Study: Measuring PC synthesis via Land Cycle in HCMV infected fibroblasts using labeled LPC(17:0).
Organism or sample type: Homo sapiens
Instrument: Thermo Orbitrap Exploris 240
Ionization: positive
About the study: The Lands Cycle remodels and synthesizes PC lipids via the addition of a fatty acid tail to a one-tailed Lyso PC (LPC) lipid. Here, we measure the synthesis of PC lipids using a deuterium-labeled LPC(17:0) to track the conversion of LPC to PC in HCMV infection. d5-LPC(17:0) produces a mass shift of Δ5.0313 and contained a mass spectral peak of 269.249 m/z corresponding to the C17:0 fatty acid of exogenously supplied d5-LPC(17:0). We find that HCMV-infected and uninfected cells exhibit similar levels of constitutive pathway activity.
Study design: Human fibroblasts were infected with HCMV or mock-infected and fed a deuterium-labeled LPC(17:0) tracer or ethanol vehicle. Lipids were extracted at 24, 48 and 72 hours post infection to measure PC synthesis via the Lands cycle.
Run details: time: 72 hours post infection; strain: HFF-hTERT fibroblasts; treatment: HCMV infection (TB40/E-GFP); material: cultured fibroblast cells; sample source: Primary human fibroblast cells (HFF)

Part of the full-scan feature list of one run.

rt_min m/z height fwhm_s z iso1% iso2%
6.32 795.515 3.8e5 7 - - -
6.32 800.580 2.7e5 19 - - -
6.32 701.578 1.7e5 31 - - -
6.32 635.544 1.5e5 38 - - -
6.32 788.580 1.5e5 7 - - -
6.32 783.514 1.4e5 4 - - -
6.32 511.397 1.1e5 8 - - -
6.32 1281.936 1.0e5 4 - - -
6.32 1227.812 9.8e4 4 - - -
6.32 832.241 9.6e4 4 - - -
6.32 1278.990 9.6e4 7 - - -
6.33 879.498 4.4e5 5 1 50 -
6.33 475.400 1.6e5 36 - - -
6.34 835.533 9.6e5 6 1 55 15
6.34 737.547 2.2e5 23 - - -
6.34 947.485 1.4e5 4 - - -
6.35 697.526 8.2e5 6 1 46 -
6.35 900.559 7.0e5 5 1 45 -
6.35 799.641 2.0e5 2 - - -
6.35 544.457 2.0e5 55 - - -
6.35 623.503 1.6e5 3 - - -
6.35 1198.748 1.5e5 3 - - -
6.35 820.563 1.2e5 17 - - -
6.36 608.465 3.6e5 7 1 38 -
6.36 905.515 3.1e5 6 1 48 -
6.36 936.654 1.3e5 8 - - -
6.36 377.215 1.3e5 17 - - -
6.37 960.661 2.1e5 26 - - -
6.37 903.497 1.9e5 3 1 77 -
6.37 864.574 1.4e5 7 - - -
6.37 1072.658 1.4e5 4 - - -
6.37 1114.647 1.3e5 3 - - -
6.37 526.316 1.2e5 6 - - -
6.37 738.527 1.2e5 3 - - -
6.38 881.514 7.1e5 4 1 53 -
6.38 599.503 4.7e5 6 - - -
6.38 1041.705 3.4e5 4 - - -
6.38 1090.668 2.4e5 5 - - -
6.38 672.541 1.8e5 6 1 68 -
6.39 859.530 3.6e5 8 1 46 -
6.39 608.436 1.4e5 50 - - -
6.39 359.205 1.4e5 34 - - -
6.40 771.514 8.0e5 5 1 41 -
6.40 634.481 7.6e5 7 1 40 -
6.40 766.557 7.0e5 4 1 52 14
6.40 313.274 3.3e5 4 - - -
6.40 793.497 2.3e5 4 1 48 -
6.40 731.522 2.0e5 3 - - -
6.40 540.535 1.7e5 24 - - -
6.41 749.530 5.2e5 4 1 31 -
6.41 878.619 2.4e5 4 - - -
6.41 816.575 2.2e5 13 - - -
6.41 640.551 1.8e5 14 - - -
6.41 580.405 1.3e5 10 - - -
6.41 1075.837 1.2e5 19 - - -
6.41 589.485 1.1e5 6 - - -
6.42 528.406 1.5e5 48 - - -
6.42 532.411 1.2e5 20 - - -
6.42 400.181 1.2e5 7 - - -
6.42 668.694 1.0e5 9 - - -
6.42 634.577 1.0e5 8 - - -
6.42 509.504 1.0e5 6 - - -
6.43 926.575 8.5e5 5 1 47 -
6.43 931.531 4.0e5 5 1 56 -
6.43 768.476 2.3e5 5 - - -
6.43 433.331 1.8e5 11 - - -
6.43 604.541 1.7e5 4 - - -
6.43 649.520 1.3e5 4 - - -
6.43 751.663 1.2e5 8 - - -
6.43 563.503 1.2e5 8 - - -
6.43 450.358 1.1e5 7 - - -
6.45 340.357 1.0e6 4 1 28 -
6.45 764.547 2.9e5 4 - - -
6.45 753.526 2.5e5 7 - - -
6.45 905.584 1.9e5 4 - - -
6.45 813.591 1.8e5 30 - - -
6.45 636.468 1.5e5 34 - - -
6.45 662.512 1.3e5 9 - - -
6.46 708.553 3.3e5 6 - - -
6.46 738.566 3.1e5 6 1 53 -
6.46 685.594 1.4e5 31 - - -
6.46 550.217 1.1e5 11 - - -
6.46 369.351 9.9e4 5 - - -
6.47 885.549 9.2e5 6 1 45 -
6.47 625.519 8.0e5 6 1 50 -
6.47 723.540 7.1e5 8 1 41 16
6.47 734.497 3.8e5 16 - - -
6.47 702.586 1.6e5 18 - - -
6.47 986.669 1.5e5 4 - - -
6.48 929.513 4.2e5 6 1 59 -
6.48 273.091 2.3e5 4 - - -
6.48 772.646 2.2e5 7 - - -
6.48 640.588 2.2e5 9 - - -
6.48 1250.958 1.5e5 24 - - -
6.48 641.591 1.5e5 8 - - -
6.48 923.497 1.3e5 4 - - -
6.48 395.226 1.3e5 14 - - -
6.48 781.540 1.3e5 15 - - -
6.48 997.499 1.2e5 3 - - -
6.48 806.554 1.1e5 13 - - -
6.49 731.523 1.4e5 3 - - -
6.49 531.425 1.0e5 6 - - -
6.50 819.513 4.6e5 8 - - -
6.50 758.540 2.5e5 11 - - -
6.50 876.669 2.3e5 4 - - -
6.50 554.514 1.8e5 11 - - -
6.50 805.639 1.5e5 13 - - -
6.50 681.605 1.2e5 14 - - -
6.51 684.590 2.7e5 10 - - -
6.51 610.541 2.2e5 11 - - -
6.51 641.511 1.4e5 57 - - -
6.51 625.644 1.3e5 11 - - -
6.51 590.536 1.3e5 30 - - -
6.51 512.504 1.3e5 9 - - -
6.51 466.259 1.2e5 6 - - -
6.51 778.691 1.2e5 6 - - -
6.52 366.373 9.5e5 4 1 22 -
6.52 662.476 8.2e5 6 - - -
6.52 866.575 4.9e5 6 1 46 -
6.52 1048.676 2.7e5 4 1 76 -
6.52 585.484 2.7e5 8 - - -
6.52 840.575 2.6e5 7 1 59 -
6.52 684.458 2.3e5 6 1 47 -
6.52 801.583 1.3e5 6 - - -
6.52 769.674 1.2e5 4 - - -
6.52 455.400 1.2e5 7 - - -
6.53 801.553 8.9e5 4 1 53 -
6.53 802.595 4.7e5 9 - - -
6.53 551.503 4.5e5 7 1 37 -
6.53 1026.693 3.6e5 5 1 69 -
6.53 1132.902 3.5e5 16 1 40 -
6.53 828.560 3.4e5 4 - - -
6.53 890.575 3.3e5 8 1 63 -
6.53 833.514 3.1e5 4 - - -
6.53 871.531 2.8e5 6 - - -
6.53 762.562 2.4e5 13 - - -
6.53 1161.936 2.1e5 18 - - -
6.53 610.577 1.9e5 4 - - -
6.53 699.541 1.9e5 3 - - -
6.53 683.489 1.8e5 8 - - -
6.53 610.624 1.7e5 14 - - -
6.53 282.279 1.5e5 8 - - -
6.53 778.589 1.5e5 14 - - -
6.53 761.713 1.3e5 19 - - -
6.53 608.394 1.3e5 10 - - -
6.53 750.506 1.1e5 13 - - -
6.54 928.590 5.4e5 7 1 63 -
6.54 735.500 2.4e5 16 - - -
6.54 933.547 2.3e5 3 1 48 -
6.54 811.532 2.0e5 6 - - -
6.54 885.647 1.9e5 2 - - -
6.54 824.580 1.4e5 16 - - -
6.54 738.505 1.2e5 4 - - -
6.54 699.256 1.2e5 32 - - -
6.55 717.526 5.2e5 17 - - -
6.55 924.270 2.3e5 13 - - -
6.55 463.378 2.0e5 6 - - -
6.55 756.479 1.5e5 15 - - -
6.55 504.404 1.5e5 25 - - -
6.55 613.182 1.4e5 10 - - -
6.56 711.541 5.2e5 6 1 48 -
6.56 536.504 4.5e5 5 1 32 -
6.56 925.270 2.9e5 8 1 61 -
6.56 669.622 2.6e5 13 - - -
6.56 1103.868 2.5e5 31 - - -
6.56 565.434 2.4e5 19 - - -
6.56 872.535 1.7e5 4 - - -
6.56 761.612 1.5e5 28 - - -
6.56 842.651 1.5e5 12 - - -
6.56 786.598 1.4e5 8 - - -
6.56 483.272 1.4e5 9 - - -
6.56 832.240 1.0e5 9 - - -
6.57 760.513 3.7e5 13 - - -
6.57 735.573 1.8e5 9 - - -
6.57 811.482 1.7e5 6 - - -
6.57 639.496 1.2e5 13 - - -
6.57 685.594 1.2e5 5 - - -
6.58 794.492 5.6e5 6 1 52 -
6.58 757.538 3.9e5 9 - - -
6.58 741.552 3.6e5 5 - - -
6.58 808.511 2.5e5 24 - - -
6.58 686.557 1.7e5 18 - - -
6.58 551.371 1.5e5 10 - - -
6.58 665.570 1.5e5 7 - - -
6.58 818.650 1.4e5 13 - - -
6.58 784.463 1.3e5 4 - - -
6.58 618.515 9.7e4 7 - - -
6.59 819.559 2.2e5 35 - - -
6.59 1277.770 1.8e5 5 - - -
6.59 1254.912 1.2e5 5 - - -
6.59 551.632 1.2e5 9 - - -
6.59 687.442 1.2e5 8 - - -
6.59 751.664 1.1e5 6 - - -
6.60 803.599 2.7e5 8 - - -
6.60 761.516 1.5e5 12 - - -
6.60 911.559 1.4e5 7 - - -
6.60 631.416 1.3e5 11 - - -
6.60 833.241 1.1e5 6 - - -
6.61 883.531 7.0e5 5 1 64 -
6.61 834.528 1.5e5 4 - - -
